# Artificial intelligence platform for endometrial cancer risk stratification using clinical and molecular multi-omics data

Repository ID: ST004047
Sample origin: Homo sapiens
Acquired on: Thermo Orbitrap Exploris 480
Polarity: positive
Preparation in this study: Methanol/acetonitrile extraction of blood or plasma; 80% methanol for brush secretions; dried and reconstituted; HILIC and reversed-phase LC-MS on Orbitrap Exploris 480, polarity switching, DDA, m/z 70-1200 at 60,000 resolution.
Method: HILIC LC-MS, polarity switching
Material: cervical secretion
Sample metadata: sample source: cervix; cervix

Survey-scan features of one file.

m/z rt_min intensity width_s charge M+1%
741.530 3.47 5.3e6 5 1 40
184.073 3.48 7.3e6 7 1 5
675.543 3.49 3.3e6 5 1 44
884.607 3.51 8.2e6 5 1 52
520.509 3.51 4.7e6 5 1 37
844.614 3.51 4.5e6 5 1 53
627.535 3.52 2.2e7 5 1 44
909.546 3.52 5.9e6 5 1 49
900.581 3.52 3.8e6 5 1 56
438.298 3.53 4.1e6 4 1 23
524.371 3.54 1.5e7 4 1 29
522.355 3.55 1.7e7 5 1 30
480.345 3.55 4.3e6 5 1 29
560.312 3.56 3.2e6 4 1 29
466.329 3.57 6.3e6 5 1 27
577.367 3.57 3.3e6 11 2 55
520.340 3.58 1.0e7 4 1 30
208.133 3.58 5.5e6 7 1 13
518.322 3.59 9.3e6 5 - -
603.535 3.59 8.4e6 7 1 45
605.550 3.59 6.6e6 7 1 44
534.295 3.59 6.2e6 5 1 25
790.558 3.59 3.9e6 7 1 40
601.519 3.59 3.2e6 6 1 52
497.343 3.60 8.2e6 5 - -
438.298 3.63 8.1e6 5 1 24
316.248 3.63 4.7e6 5 1 16
562.328 3.63 4.1e6 5 1 32
524.371 3.64 2.2e7 5 1 28
546.353 3.64 7.5e6 5 1 31
544.338 3.65 9.8e6 5 1 32
522.356 3.66 2.6e7 5 1 29
314.233 3.66 5.7e6 6 1 19
560.312 3.66 4.2e6 5 1 33
520.340 3.67 1.7e7 5 1 27
188.071 3.67 4.6e6 7 1 10
542.322 3.67 4.4e6 5 1 32
247.144 3.67 4.0e6 7 1 16
496.340 3.69 4.6e7 5 1 27
518.322 3.69 1.1e7 5 1 27
534.296 3.69 6.8e6 5 1 28
482.325 3.73 5.5e6 5 1 26
480.309 3.74 4.5e6 5 1 25
482.360 3.75 3.3e6 5 1 27
288.217 3.80 6.1e6 7 1 17
310.201 3.80 3.2e6 7 1 21
137.046 3.87 5.5e6 7 1 5
307.044 3.90 9.6e6 7 1 10
291.070 3.90 5.5e6 7 1 12
210.110 3.92 6.0e6 7 1 10
286.202 3.95 7.2e6 7 1 15
771.823 3.99 3.4e6 8 3 118
786.498 4.00 3.6e6 8 3 120
801.174 4.03 3.7e6 7 3 118
815.849 4.06 3.5e6 9 3 105
830.524 4.10 3.8e6 8 3 108
260.186 4.11 5.2e6 5 1 13
845.200 4.11 4.0e6 7 3 122
859.875 4.13 3.4e6 9 3 136
903.901 4.19 3.2e6 7 3 119
524.298 4.32 4.5e6 6 1 26
246.170 4.44 4.2e7 7 1 13
120.081 4.57 7.2e6 2 - -
127.098 4.59 7.8e6 23 1 6
120.081 4.60 1.4e7 5 1 8
166.086 4.60 1.0e7 7 1 11
130.109 4.63 7.4e6 2 1 10
130.109 4.65 1.7e7 11 1 4
232.155 4.70 1.9e7 7 1 12
86.097 4.71 9.5e6 3 - -
86.097 4.75 1.1e7 3 1 6
132.102 4.75 8.5e6 7 1 8
118.086 4.81 7.4e6 21 - -
255.091 4.81 5.7e6 6 1 10
118.086 4.88 8.0e7 5 1 6
140.068 4.88 4.8e6 5 1 7
156.042 4.89 5.1e6 7 1 6
86.097 4.90 5.8e6 7 - -
104.107 5.03 1.5e8 15 1 6
218.139 5.09 1.3e7 7 1 12
126.022 5.18 1.1e7 3 - -
282.120 5.20 3.2e6 9 1 11
773.076 5.23 5.6e6 7 1 24
128.018 5.23 4.2e6 7 - -
126.022 5.27 8.0e7 7 - -
108.011 5.27 3.4e6 7 - -
72.081 5.30 6.6e6 3 - -
72.081 5.36 8.9e6 5 1 5
186.087 5.36 3.4e6 5 1 8
104.107 5.40 2.6e7 13 - -
127.098 5.42 3.3e6 21 - -
229.155 5.43 7.6e6 7 1 13
85.028 5.46 4.7e6 2 1 9
262.165 5.49 4.2e6 7 1 15
241.155 5.49 3.4e6 7 1 14
304.300 5.52 3.2e6 3 1 22
204.123 5.54 2.2e8 8 1 10
85.028 5.54 1.0e7 6 - -
145.049 5.54 3.8e6 8 1 8
70.065 5.55 1.1e7 6 1 8
